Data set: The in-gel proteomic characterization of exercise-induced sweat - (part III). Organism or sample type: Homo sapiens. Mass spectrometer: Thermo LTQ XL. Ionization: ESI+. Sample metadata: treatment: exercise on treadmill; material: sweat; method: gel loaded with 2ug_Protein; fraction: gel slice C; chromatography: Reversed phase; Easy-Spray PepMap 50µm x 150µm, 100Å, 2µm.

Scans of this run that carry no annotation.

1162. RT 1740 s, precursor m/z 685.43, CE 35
(668.52 100)
(667.59 28)
(299.15 26)
(412.25 13)
(650.28 9)
(483.27 9)
(395.08 8)
(370.33 7)
(666.62 7)
(281.06 7)
(466.41 5)
(651.47 5)
(571.35 5)
(511.24 5)
(353.31 4)
(673.52 4)
(500.45 4)
(675.87 4)
(282.10 4)
(387.28 3)
(639.13 3)

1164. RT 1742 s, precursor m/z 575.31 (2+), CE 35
(937.54 100)
(595.37 27)
(694.44 22)
(823.52 12)
(469.40 10)
(213.01 10)
(555.27 9)
(938.54 9)
(494.39 8)
(456.20 7)
(1003.43 6)
(724.68 5)
(365.28 5)
(185.14 5)
(566.35 5)
(557.28 4)
(920.50 4)
(556.36 4)
(656.38 3)
(538.25 3)

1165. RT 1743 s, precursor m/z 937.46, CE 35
(920.53 100)
(919.72 37)
(694.50 35)
(595.39 31)
(365.27 18)
(756.35 18)
(555.28 14)
(774.42 13)
(791.42 13)
(773.43 13)
(343.12 13)
(720.47 12)
(685.38 12)
(667.37 11)
(573.21 11)
(703.41 9)
(702.43 9)
(657.30 9)
(538.17 8)
(556.30 8)
(738.48 8)
(674.26 8)

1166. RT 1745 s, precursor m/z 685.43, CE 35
(668.53 100)
(667.61 37)
(299.24 31)
(412.19 12)
(370.24 12)
(666.54 11)
(650.40 9)
(298.59 8)
(483.29 7)
(571.65 5)
(656.25 5)
(511.34 5)
(281.10 5)
(651.50 4)
(394.98 4)
(282.06 4)
(466.17 4)
(675.78 4)
(257.21 4)
(676.75 3)
(643.58 3)
(381.07 3)

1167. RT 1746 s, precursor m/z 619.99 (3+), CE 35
(837.56 100)
(552.85 77)
(780.70 67)
(838.16 67)
(558.82 61)
(663.40 46)
(829.25 33)
(737.59 27)
(602.39 26)
(736.91 24)
(664.03 23)
(504.43 20)
(571.06 20)
(785.99 19)
(601.32 17)
(899.50 17)
(611.03 17)
(608.73 16)
(598.49 15)
(608.02 15)
(513.39 14)
(828.51 13)

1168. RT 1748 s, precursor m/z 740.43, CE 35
(722.47 100)
(723.49 83)
(712.45 66)
(513.28 59)
(704.47 43)
(721.85 28)
(705.51 28)
(596.39 24)
(495.25 24)
(687.45 23)
(325.13 16)
(477.32 13)
(686.78 10)
(710.67 9)
(696.50 8)
(478.26 8)
(730.60 8)
(641.57 8)
(416.24 7)
(515.46 6)
(412.12 6)
(552.44 6)

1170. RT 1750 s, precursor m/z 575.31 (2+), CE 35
(937.54 100)
(595.36 25)
(694.44 22)
(823.51 12)
(938.64 10)
(555.32 10)
(469.25 9)
(213.04 9)
(494.36 9)
(566.63 7)
(456.17 7)
(185.15 5)
(365.33 5)
(1003.49 4)
(557.32 4)
(656.40 4)
(920.48 3)
(538.23 3)
(919.51 3)

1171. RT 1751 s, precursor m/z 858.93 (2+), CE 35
(705.39 100)
(841.43 81)
(905.48 67)
(849.97 45)
(503.28 41)
(1161.58 38)
(1033.62 38)
(539.35 36)
(1475.77 23)
(1196.56 23)
(836.18 22)
(818.39 22)
(618.33 22)
(795.43 20)
(977.54 17)
(836.91 17)
(1396.77 16)
(303.24 14)
(842.11 14)
(1016.52 13)
(432.32 13)
(840.75 12)

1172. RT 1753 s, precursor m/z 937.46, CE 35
(920.44 100)
(694.40 26)
(595.39 26)
(919.25 19)
(365.29 17)
(773.35 15)
(720.49 13)
(774.43 13)
(756.38 13)
(685.41 12)
(703.38 10)
(343.07 10)
(494.26 10)
(702.23 10)
(791.47 10)
(657.26 9)
(674.23 8)
(555.18 8)
(573.24 7)
(538.25 7)
(738.27 7)
(556.17 6)

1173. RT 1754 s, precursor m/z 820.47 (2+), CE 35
(707.12 100)
(1088.73 38)
(900.57 34)
(1187.73 25)
(756.64 17)
(698.31 15)
(1412.87 12)
(802.88 10)
(689.23 10)
(1001.65 10)
(1188.79 9)
(1089.67 9)
(325.16 7)
(901.57 6)
(1413.99 5)
(490.33 5)
(798.79 5)
(1052.65 4)
(495.25 3)

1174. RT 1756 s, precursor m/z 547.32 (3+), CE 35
(535.54 100)
(490.33 57)
(526.66 56)
(589.40 39)
(529.63 35)
(450.85 34)
(576.03 31)
(740.40 28)
(640.60 26)
(361.36 23)
(517.25 22)
(528.90 19)
(441.77 16)
(567.08 16)
(697.95 16)
(733.55 15)
(689.78 14)
(707.27 13)
(537.61 13)
(538.45 12)
(524.64 11)
(655.67 10)

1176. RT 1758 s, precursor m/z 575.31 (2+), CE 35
(937.52 100)
(595.41 27)
(694.37 22)
(823.53 12)
(469.23 11)
(938.61 10)
(555.28 9)
(557.32 9)
(494.26 9)
(213.05 8)
(456.27 7)
(185.19 5)
(1003.53 5)
(566.42 5)
(365.25 5)
(538.32 4)
(244.16 3)

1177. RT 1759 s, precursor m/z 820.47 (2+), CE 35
(707.11 100)
(900.58 39)
(1088.72 35)
(1187.76 27)
(756.65 20)
(1412.87 13)
(698.26 12)
(1001.68 12)
(689.16 11)
(1089.74 9)
(802.46 7)
(1188.79 7)
(325.13 7)
(901.69 7)
(1413.96 6)
(1052.55 4)
(490.35 4)
(803.28 4)
(1088.10 4)
(649.64 4)
(495.22 3)
(513.29 3)

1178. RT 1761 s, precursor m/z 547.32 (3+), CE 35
(535.48 100)
(529.51 55)
(490.37 52)
(589.41 41)
(575.99 37)
(526.29 34)
(361.42 30)
(450.75 30)
(740.48 30)
(517.46 29)
(640.59 27)
(526.96 25)
(528.72 24)
(697.95 21)
(538.11 18)
(690.07 15)
(566.91 14)
(525.26 14)
(441.95 14)
(733.44 12)
(707.08 11)
(655.80 10)

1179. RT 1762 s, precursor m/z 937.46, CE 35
(920.54 100)
(694.50 34)
(919.57 32)
(595.39 27)
(756.44 19)
(365.16 16)
(774.38 15)
(773.41 14)
(685.33 13)
(702.40 12)
(720.39 11)
(494.41 11)
(791.52 10)
(343.08 10)
(657.28 10)
(703.42 9)
(573.25 9)
(555.24 9)
(667.25 8)
(676.50 8)
(538.33 7)
(674.51 7)

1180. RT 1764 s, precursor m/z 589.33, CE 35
(361.18 100)
(571.43 42)
(572.41 28)
(343.21 15)
(570.80 13)
(344.24 13)
(229.09 11)
(175.16 11)
(554.40 10)
(553.48 9)
(245.26 8)
(326.16 6)
(342.30 5)
(555.41 5)
(579.56 4)
(414.20 4)
(558.19 4)
(552.81 3)
(328.12 3)
(543.21 3)

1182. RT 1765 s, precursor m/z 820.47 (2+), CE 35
(707.10 100)
(900.59 37)
(1088.69 36)
(1187.76 27)
(756.66 17)
(1412.81 11)
(1001.68 10)
(1089.76 10)
(689.24 10)
(698.59 8)
(1188.86 8)
(802.45 7)
(901.64 7)
(325.17 7)
(490.33 5)
(1413.98 5)
(697.94 4)
(1052.76 4)
(803.30 4)

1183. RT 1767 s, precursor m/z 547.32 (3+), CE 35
(535.47 100)
(490.39 44)
(526.62 38)
(589.46 32)
(529.54 32)
(576.01 30)
(450.89 29)
(640.55 22)
(740.45 20)
(698.04 18)
(361.22 17)
(528.85 16)
(517.23 15)
(524.70 12)
(733.68 12)
(630.82 11)
(567.00 11)
(538.40 9)
(537.60 9)
(707.19 9)
(525.86 9)
(690.05 9)

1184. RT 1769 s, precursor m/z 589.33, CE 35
(361.19 100)
(571.41 40)
(572.38 25)
(343.24 15)
(570.78 14)
(344.25 13)
(580.61 13)
(553.35 11)
(554.41 9)
(175.20 9)
(229.16 8)
(245.22 8)
(555.36 6)
(326.16 5)
(342.22 4)
(414.15 4)
(579.70 4)
(543.16 4)
(201.00 3)

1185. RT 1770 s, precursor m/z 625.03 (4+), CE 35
(746.40 100)
(713.31 54)
(829.10 53)
(495.19 33)
(396.20 30)
(740.42 26)
(607.27 25)
(606.51 23)
(616.47 18)
(602.49 15)
(707.27 14)
(745.79 13)
(828.35 12)
(600.42 12)
(615.49 11)
(645.39 11)
(595.54 11)
(689.46 11)
(368.36 11)
(283.10 10)
(608.21 10)
(496.21 10)

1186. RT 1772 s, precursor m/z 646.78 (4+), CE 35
(746.41 100)
(783.88 77)
(394.90 60)
(752.25 51)
(628.28 47)
(831.66 47)
(629.18 41)
(745.53 37)
(889.99 28)
(638.12 27)
(784.55 27)
(807.51 26)
(604.10 23)
(637.24 23)
(539.48 22)
(458.11 22)
(744.25 22)
(439.48 20)
(633.41 19)
(899.15 19)
(619.40 18)
(337.24 18)

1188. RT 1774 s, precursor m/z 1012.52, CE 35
(729.52 100)
(994.67 5)
(995.70 5)
(711.46 4)
(712.54 4)
(658.48 3)

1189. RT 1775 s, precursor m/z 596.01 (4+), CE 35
(587.31 100)
(582.95 80)
(365.20 47)
(585.02 43)
(578.50 43)
(577.53 35)
(732.09 25)
(738.03 24)
(693.09 24)
(707.43 24)
(580.44 23)
(713.14 22)
(378.17 19)
(726.64 18)
(559.35 18)
(739.64 18)
(699.20 17)
(704.67 17)
(735.99 17)
(751.65 17)
(579.48 17)
(586.54 15)

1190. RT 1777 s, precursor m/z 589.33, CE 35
(361.27 100)
(571.36 65)
(572.42 28)
(343.25 18)
(344.30 16)
(360.66 15)
(554.37 12)
(570.28 11)
(175.02 10)
(245.11 9)
(553.40 9)
(229.21 8)
(580.09 7)
(555.41 7)
(342.30 6)
(326.17 5)
(328.17 5)
(201.16 5)
(228.38 4)
(580.86 4)
(415.18 4)
(262.16 4)

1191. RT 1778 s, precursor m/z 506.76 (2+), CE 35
(658.44 100)
(844.53 52)
(355.16 35)
(284.16 26)
(497.68 25)
(729.50 24)
(659.50 20)
(488.17 16)
(448.54 16)
(489.11 14)
(845.64 12)
(915.59 10)
(327.15 8)
(496.87 6)
(730.60 6)
(498.43 6)
(461.19 6)
(169.11 5)
(487.57 5)
(470.06 5)
(463.36 4)
(283.27 4)

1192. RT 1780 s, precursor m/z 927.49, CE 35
(910.71 100)
(909.73 80)
(892.34 37)
(908.75 36)
(359.22 33)
(569.30 26)
(682.38 18)
(406.23 15)
(293.16 13)
(634.32 13)
(912.39 12)
(651.49 12)
(488.24 11)
(883.86 11)
(541.21 11)
(277.15 10)
(896.40 10)
(440.20 10)
(764.43 10)
(812.39 9)
(654.24 9)
(524.37 9)

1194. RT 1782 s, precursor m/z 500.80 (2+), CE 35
(491.89 100)
(488.31 16)
(483.15 12)
(587.54 11)
(490.89 9)
(396.99 8)
(482.26 7)
(469.81 5)
(468.31 4)
(470.62 3)

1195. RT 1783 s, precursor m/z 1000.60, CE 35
(983.68 100)
(982.89 46)
(738.38 9)
(982.09 9)
(496.02 8)
(625.29 7)
(836.43 7)
(737.50 6)
(854.52 5)
(837.50 5)
(755.49 3)
(624.55 3)

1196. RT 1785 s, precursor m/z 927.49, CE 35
(910.57 100)
(909.59 61)
(359.32 36)
(908.68 33)
(892.54 24)
(569.34 20)
(406.37 15)
(867.83 14)
(637.46 14)
(293.28 13)
(541.22 13)
(883.48 13)
(634.23 13)
(885.43 11)
(682.23 9)
(654.47 9)
(899.68 8)
(568.74 8)
(891.29 8)
(616.36 8)
(524.31 8)
(873.01 8)

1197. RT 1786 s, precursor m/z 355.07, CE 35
(267.02 100)
(284.70 16)
(337.07 10)
(339.08 4)

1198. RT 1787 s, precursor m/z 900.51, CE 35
(882.54 100)
(856.44 27)
(883.52 24)
(881.87 22)
(864.62 14)
(838.58 13)
(361.29 12)
(540.23 11)
(639.29 10)
(784.61 7)
(522.32 6)
(621.26 6)
(867.92 5)
(840.65 5)
(865.63 5)
(383.10 4)
(839.73 4)
(870.19 4)
(504.14 4)
(872.15 4)
(494.24 4)
(411.29 4)

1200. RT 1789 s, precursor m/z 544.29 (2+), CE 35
(531.31 100)
(758.47 98)
(418.18 91)
(303.25 49)
(670.41 46)
(527.08 40)
(535.31 39)
(644.47 30)
(436.38 30)
(652.30 27)
(526.29 26)
(557.33 25)
(522.34 20)
(312.15 18)
(535.97 18)
(521.59 15)
(785.27 15)
(525.49 15)
(871.68 15)
(513.55 12)
(534.62 12)
(759.55 11)

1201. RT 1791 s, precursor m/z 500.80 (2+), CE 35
(491.94 100)
(483.19 18)
(488.29 16)
(587.44 12)
(482.17 11)
(490.99 9)
(470.02 7)
(468.29 6)
(397.27 5)
(396.64 3)

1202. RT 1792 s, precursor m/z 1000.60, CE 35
(983.59 100)
(982.57 38)
(836.45 8)
(625.34 8)
(737.53 8)
(738.42 6)
(496.30 5)
(854.58 4)
(755.30 4)
(609.18 3)

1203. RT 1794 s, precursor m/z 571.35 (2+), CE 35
(953.57 100)
(552.43 66)
(840.49 66)
(553.39 59)
(483.31 53)
(505.85 39)
(562.51 38)
(477.41 36)
(659.22 29)
(554.43 26)
(540.01 20)
(801.50 19)
(549.46 19)
(561.42 18)
(471.29 14)
(341.25 14)
(769.61 14)
(189.02 13)
(698.61 13)
(412.34 12)
(825.48 12)
(535.28 12)

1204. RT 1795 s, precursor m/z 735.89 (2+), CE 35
(679.67 100)
(717.44 39)
(1147.61 35)
(903.58 30)
(718.35 26)
(1018.62 23)
(719.28 19)
(1148.62 18)
(1260.83 17)
(568.29 14)
(1019.68 13)
(727.16 13)
(726.29 11)
(701.96 11)
(455.33 10)
(671.21 10)
(375.08 10)
(819.46 9)
(453.23 9)
(904.71 9)
(846.61 9)
(670.39 8)

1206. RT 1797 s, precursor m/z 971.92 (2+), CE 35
(785.87 100)
(836.47 97)
(998.45 92)
(1212.53 77)
(757.48 65)
(911.44 65)
(1111.57 45)
(953.85 42)
(1513.73 27)
(927.55 25)
(945.28 25)
(767.37 23)
(1570.74 19)
(827.39 19)
(776.97 18)
(713.36 17)
(854.40 17)
(914.40 16)
(814.40 15)
(1014.46 14)
(1359.69 14)
(748.35 12)

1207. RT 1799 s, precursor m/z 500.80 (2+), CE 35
(491.94 100)
(482.60 17)
(488.33 16)
(587.46 12)
(490.98 11)
(483.38 9)
(397.00 8)
(469.80 7)
(468.19 6)
(470.52 3)

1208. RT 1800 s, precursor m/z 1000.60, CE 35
(983.64 100)
(982.80 49)
(982.02 16)
(738.42 8)
(625.25 7)
(836.48 7)
(737.45 7)
(496.33 6)
(968.94 6)
(837.47 5)
(960.28 5)
(854.55 4)
(624.27 4)
(977.87 3)
(969.69 3)
(755.42 3)

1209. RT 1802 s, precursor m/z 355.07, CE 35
(266.95 100)
(285.09 11)
(337.12 7)
(339.13 5)
(284.35 4)
(336.34 4)

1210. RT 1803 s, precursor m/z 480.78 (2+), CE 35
(685.54 100)
(276.11 27)
(463.25 27)
(472.27 25)
(462.16 19)
(500.45 16)
(571.57 13)
(259.07 12)
(387.27 11)
(461.17 9)
(686.56 7)
(407.27 5)
(274.26 5)
(471.30 4)
(769.31 4)
(398.36 4)
(786.53 4)
(434.07 4)
(175.10 4)
(464.03 4)
(437.14 4)
(390.28 3)

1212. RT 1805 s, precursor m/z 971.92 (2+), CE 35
(786.10 100)
(998.53 67)
(1212.61 61)
(836.42 58)
(954.27 57)
(757.39 44)
(911.53 42)
(837.06 38)
(1111.59 32)
(777.24 24)
(945.39 24)
(1213.59 23)
(758.02 23)
(827.63 23)
(927.53 21)
(999.54 20)
(854.54 17)
(1513.81 17)
(767.40 16)
(713.33 15)
(912.53 14)
(814.37 13)

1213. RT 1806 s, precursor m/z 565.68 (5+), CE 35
(541.91 100)
(548.25 98)
(535.04 35)
(544.59 28)
(538.31 23)
(599.67 16)
(547.42 15)
(550.57 11)
(551.63 10)
(541.21 9)
(676.94 9)
(545.23 9)
(623.82 9)
(632.29 8)
(556.95 8)
(549.48 7)
(681.59 7)
(455.11 6)
(536.32 6)
(556.11 6)
(528.33 6)
(537.64 5)

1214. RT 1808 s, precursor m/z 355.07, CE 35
(267.01 100)
(285.08 11)
(337.12 8)
(339.06 5)
(284.37 4)
(336.37 3)

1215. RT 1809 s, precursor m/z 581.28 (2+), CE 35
(876.43 100)
(563.32 39)
(747.44 36)
(488.26 32)
(975.64 25)
(390.28 18)
(562.46 17)
(519.28 15)
(564.34 15)
(571.58 14)
(772.37 14)
(940.47 14)
(286.10 12)
(572.36 11)
(544.92 10)
(958.11 9)
(553.34 9)
(204.21 9)
(643.38 8)
(558.70 8)
(877.58 8)
(482.24 8)

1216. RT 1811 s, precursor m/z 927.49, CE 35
(910.43 100)
(909.48 83)
(908.74 29)
(359.30 27)
(892.50 25)
(569.35 20)
(893.48 18)
(293.01 16)
(406.27 15)
(634.48 14)
(905.47 13)
(891.24 12)
(651.28 11)
(654.46 11)
(887.21 11)
(812.42 9)
(886.00 8)
(894.59 8)
(872.42 8)
(896.15 8)
(867.64 8)
(616.45 8)

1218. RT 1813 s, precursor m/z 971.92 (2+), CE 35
(785.96 100)
(998.45 89)
(1212.59 88)
(836.47 74)
(911.34 68)
(954.10 61)
(757.34 54)
(1111.62 39)
(927.45 28)
(1513.76 28)
(767.35 22)
(854.40 21)
(1570.69 18)
(776.94 17)
(827.45 16)
(1014.49 15)
(914.57 15)
(1359.64 14)
(731.37 14)
(1032.46 13)
(713.43 13)
(748.72 12)

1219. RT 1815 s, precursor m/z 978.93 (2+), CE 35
(792.92 100)
(843.35 98)
(1012.55 88)
(764.45 79)
(960.97 78)
(1226.57 73)
(925.42 73)
(1125.71 52)
(961.88 40)
(927.47 40)
(834.40 39)
(784.00 29)
(945.61 28)
(921.35 28)
(1527.53 24)
(896.40 23)
(781.53 23)
(713.42 19)
(868.36 19)
(892.98 18)
(912.56 18)
(1373.61 18)

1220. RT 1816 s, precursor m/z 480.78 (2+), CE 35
(685.45 100)
(472.37 34)
(463.18 30)
(276.16 29)
(462.16 20)
(500.48 18)
(387.33 16)
(571.47 14)
(686.44 11)
(259.21 11)
(461.15 9)
(471.35 9)
(452.24 7)
(274.10 6)
(165.07 5)
(464.00 5)
(444.15 5)
(390.20 4)
(407.12 4)
(398.48 4)
(435.07 4)
(769.29 4)

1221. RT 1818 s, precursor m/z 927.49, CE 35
(910.64 100)
(909.56 60)
(908.66 55)
(676.39 27)
(907.48 26)
(569.24 26)
(791.00 25)
(740.60 25)
(359.17 21)
(892.68 20)
(820.47 20)
(516.27 18)
(891.52 17)
(791.84 16)
(905.54 15)
(731.57 15)
(900.26 14)
(906.60 14)
(884.84 13)
(895.70 12)
(867.36 12)
(912.21 12)

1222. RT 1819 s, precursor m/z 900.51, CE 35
(882.67 100)
(881.92 35)
(856.78 19)
(883.75 16)
(864.56 11)
(361.41 10)
(880.02 9)
(838.49 9)
(868.82 8)
(856.13 8)
(639.44 7)
(540.55 7)
(771.67 6)
(522.23 6)
(850.78 6)
(747.42 5)
(890.71 5)
(865.59 5)
(411.28 5)
(785.71 5)
(840.57 5)
(873.55 4)

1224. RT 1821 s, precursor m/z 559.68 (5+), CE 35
(630.13 100)
(646.70 83)
(663.04 46)
(671.48 32)
(580.99 29)
(497.57 28)
(701.65 27)
(642.27 20)
(700.99 19)
(455.01 17)
(809.57 17)
(547.16 16)
(526.26 16)
(740.18 14)
(624.11 13)
(666.98 13)
(538.28 12)
(595.43 12)
(528.56 11)
(871.32 11)
(694.47 11)
(695.49 11)

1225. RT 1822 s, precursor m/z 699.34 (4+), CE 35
(870.77 100)
(683.80 68)
(944.27 65)
(630.11 45)
(662.90 42)
(809.62 37)
(862.17 33)
(790.78 33)
(871.69 24)
(908.53 22)
(528.56 22)
(454.99 21)
(810.53 20)
(945.23 19)
(672.53 18)
(679.16 18)
(807.86 14)
(739.97 12)
(889.91 12)
(909.59 11)
(595.37 11)
(667.95 11)

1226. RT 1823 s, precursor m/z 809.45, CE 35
(737.55 100)
(595.38 49)
(369.29 38)
(711.51 32)
(710.45 27)
(441.18 25)
(694.50 22)
(792.53 22)
(781.44 21)
(580.28 21)
(693.48 12)
(791.58 11)
(696.46 10)
(764.62 9)
(567.42 9)
(765.63 6)
(678.54 5)
(326.17 5)
(774.43 5)
(721.58 5)
(666.55 5)
(653.43 5)

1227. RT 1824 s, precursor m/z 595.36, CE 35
(567.45 100)
(369.30 60)
(466.35 59)
(578.41 10)
(366.25 8)
(341.33 6)
(365.25 6)
(551.44 6)
(577.36 6)
(424.37 5)
(254.16 5)
(227.21 5)
(576.61 5)
(352.28 4)
(536.75 4)
(550.42 4)
(351.33 4)
(560.43 4)
(553.50 4)
(586.29 3)
(585.60 3)

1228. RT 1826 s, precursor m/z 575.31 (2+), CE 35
(937.49 100)
(595.35 26)
(694.43 23)
(557.28 17)
(566.27 12)
(823.44 12)
(938.46 12)
(563.40 11)
(469.31 10)
(494.24 9)
(213.07 8)
(555.32 7)
(537.37 7)
(544.70 6)
(556.35 6)
(185.15 6)
(456.26 5)
(365.20 5)
(565.40 5)
(539.09 5)
(538.39 5)
(562.42 4)

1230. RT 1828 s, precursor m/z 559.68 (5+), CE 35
(630.15 100)
(646.69 80)
(701.41 51)
(663.01 41)
(671.47 33)
(581.01 30)
(497.57 30)
(642.23 21)
(809.52 18)
(870.74 17)
(526.30 17)
(740.22 15)
(538.31 14)
(595.44 13)
(454.71 13)
(694.57 13)
(547.27 11)
(623.89 11)
(472.76 10)
(666.95 10)
(534.69 9)
(629.54 9)

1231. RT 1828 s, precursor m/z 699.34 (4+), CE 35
(683.71 100)
(871.17 87)
(663.03 80)
(870.48 77)
(944.71 77)
(809.52 71)
(629.98 63)
(943.95 51)
(862.15 49)
(528.50 37)
(790.51 36)
(908.63 33)
(740.19 31)
(455.01 30)
(679.23 29)
(791.22 28)
(810.50 25)
(672.72 21)
(861.50 17)
(807.38 16)
(667.96 15)
(580.88 15)

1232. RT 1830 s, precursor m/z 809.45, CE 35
(737.49 100)
(595.44 45)
(711.61 35)
(369.27 35)
(710.42 28)
(792.38 22)
(580.25 21)
(781.59 21)
(441.20 19)
(694.55 18)
(791.51 12)
(693.51 11)
(765.51 9)
(696.48 8)
(790.71 8)
(567.54 8)
(764.32 7)
(666.61 6)
(326.14 6)
(653.44 6)
(774.52 5)
(721.54 5)

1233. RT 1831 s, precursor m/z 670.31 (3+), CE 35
(934.16 100)
(623.17 66)
(860.67 50)
(883.53 30)
(617.19 24)
(925.17 18)
(874.39 16)
(745.62 15)
(809.94 11)
(658.64 9)
(244.13 8)
(826.86 7)
(875.05 7)
(652.44 5)
(932.01 5)
(646.91 5)
(640.81 5)
(941.09 4)
(869.35 4)
(812.60 4)
(660.66 4)
(818.04 3)
